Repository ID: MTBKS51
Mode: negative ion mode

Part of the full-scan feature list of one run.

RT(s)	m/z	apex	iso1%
57	423.036	3.9e2	-
57	780.161	3.5e2	-
57	601.138	3.3e2	23
57	760.082	2.5e2	-
57	1256.215	1.9e2	-
57	194.935	1.8e2	-
57	643.176	1.7e2	-
57	242.083	1.7e2	-
57	179.061	1.7e2	-
57	1294.170	1.4e2	-
57	534.016	1.3e2	-
57	566.168	1.2e2	-
57	913.268	1.1e2	-
57	535.038	9.8e1	-
57	437.051	1.7e3	-
57	438.042	1.7e3	-
57	341.112	9.8e2	20
57	571.972	9.8e2	19
57	911.051	9.2e2	36
57	540.057	3.5e2	-
57	115.005	3.2e2	-
57	897.036	2.6e2	-
57	209.070	2.6e2	-
57	372.048	2.5e2	-
57	915.087	2.3e2	-
57	337.084	2.1e2	-
57	1099.159	1.5e2	-
57	875.084	1.4e2	-
57	874.090	1.0e2	-
57	538.998	9.8e1	-
57	509.982	8.0e1	-
58	557.956	1.5e2	-
58	1046.978	1.3e2	-
58	1050.026	1.2e2	-
58	952.045	8.7e1	-
58	709.891	7.7e1	-
58	1048.982	7.3e1	-
58	707.901	2.1e2	-
59	710.921	9.9e1	-
60	133.017	1.3e2	-
60	603.006	7.5e1	-
73	359.997	9.5e1	-
75	358.995	8.4e1	-
78	422.027	1.1e3	26
79	643.175	7.8e1	-
81	337.082	1.9e2	-
81	390.059	1.5e2	-
86	358.993	2.6e2	-
87	359.999	2.4e2	26
87	288.070	1.3e2	-
87	179.048	8.3e1	-
87	308.079	1.2e2	14
87	338.070	1.1e2	-
87	128.038	1.1e2	-
87	404.048	9.6e1	-
87	457.969	6.7e1	-
87	705.043	6.6e1	-
88	306.076	1.3e3	-
88	344.036	2.5e2	20
88	651.118	1.7e2	-
88	210.091	1.2e2	-
88	637.123	1.0e2	36
88	160.011	7.4e1	-
88	666.075	3.9e2	-
88	272.092	3.6e2	-
88	667.081	2.9e2	39
88	254.083	2.1e2	16
88	143.049	1.2e2	-
89	307.085	2.2e2	-
90	969.195	8.3e1	-
91	541.061	7.8e1	32
91	781.088	8.1e1	-
92	540.056	3.9e2	-
97	534.962	1.4e2	-
98	436.022	3.8e3	-
98	437.051	1.3e3	-
98	911.050	3.3e2	35
98	372.048	3.3e2	-
99	438.042	1.3e3	20
99	926.007	1.0e2	39
99	873.091	9.1e1	-
101	604.971	7.5e1	-
106	913.281	7.2e1	-
110	330.125	1.4e2	17
112	764.231	6.7e1	-
112	763.218	3.1e2	-
113	427.153	1.1e2	-
114	611.145	1.4e3	26
114	665.068	1.6e2	50
114	664.063	1.4e2	-
114	513.151	2.1e2	-
114	649.104	6.8e1	38
117	911.256	9.2e1	-
118	515.167	1.9e2	-
119	763.218	2.8e2	34
119	645.194	1.2e2	-
121	451.064	6.9e2	-
121	452.057	6.8e2	19
121	386.062	1.4e2	-
121	548.978	7.3e1	-
121	647.209	1.7e2	31
123	685.186	1.3e2	33
124	568.090	7.0e1	-
124	611.156	8.2e1	23
126	645.192	1.4e2	-
131	340.132	1.5e2	-
132	303.076	6.8e1	-
134	500.147	9.0e1	35
139	536.114	4.2e2	25
143	418.089	1.2e2	-
144	464.073	1.1e3	22
145	224.060	1.8e2	-
146	341.096	7.4e1	-
148	303.076	1.8e2	-
152	432.006	9.3e1	-
154	164.074	9.3e1	-
155	338.093	1.2e2	-
156	406.035	2.5e2	17
156	477.033	1.2e2	-
156	422.026	8.5e1	-
159	382.102	9.4e1	-
160	684.064	1.0e2	-
160	316.081	2.7e2	-
160	413.992	1.0e2	-
161	322.097	1.7e2	-
164	727.193	7.1e1	26
168	495.079	7.5e1	-
170	404.008	1.2e2	-
172	414.094	7.1e1	-
173	479.093	9.2e2	-
173	480.089	8.7e2	-
173	577.007	1.6e2	-
173	353.103	8.3e1	-
177	447.117	7.3e1	-
178	727.197	4.4e2	26
187	490.981	8.1e1	-
188	1316.078	3.4e2	-
188	518.971	3.2e2	24
188	423.058	3.1e2	-
188	424.048	1.7e2	-
188	1286.108	6.9e1	-
188	421.056	2.6e3	-
188	422.047	2.5e3	-
188	420.535	1.6e3	-
188	420.670	1.4e3	-
188	420.356	9.1e2	-
188	894.017	6.2e2	36
188	841.103	4.5e2	33
188	500.009	3.7e2	-
188	863.084	2.3e2	35
188	1319.086	1.2e2	-
188	421.353	1.1e2	-
188	814.056	1.0e2	-
188	502.004	8.2e1	-
188	259.019	8.1e1	-
188	899.024	7.3e1	-
188	881.059	7.3e1	-
188	886.164	6.9e1	39
189	436.044	8.8e2	-
189	508.106	2.6e2	20
189	797.106	2.3e2	-
189	437.054	1.6e2	-
190	323.136	9.1e2	21
193	285.064	4.0e2	-
193	371.102	3.0e2	-
194	203.087	8.1e1	-
198	551.181	3.0e2	-
199	784.152	6.7e1	-
203	591.024	3.2e2	-
203	371.106	9.6e1	-
203	496.115	2.1e2	-
203	492.637	1.9e2	-
203	986.228	9.5e1	-
204	494.106	2.6e3	-
204	428.109	3.5e2	18
204	993.084	3.5e2	-
204	572.069	2.7e2	25
204	995.075	1.2e2	-
204	962.145	1.1e2	-
204	940.171	7.8e2	42
204	1442.161	1.9e2	-
204	388.082	1.6e2	-
204	448.572	1.3e2	-
204	964.143	1.0e2	-
204	1446.158	7.9e1	-
204	1091.057	7.8e1	65
204	861.206	6.7e1	-
205	448.048	3.6e3	-
205	449.036	2.5e3	-
205	447.556	2.2e3	-
205	447.698	2.1e3	-
205	447.370	1.5e3	-
205	815.160	8.8e2	37
205	895.118	6.9e2	44
205	527.017	3.5e2	-
205	917.101	2.4e2	43
205	1397.105	1.7e2	71
205	933.080	1.6e2	-
205	927.112	1.5e2	-
205	1024.184	1.4e2	-
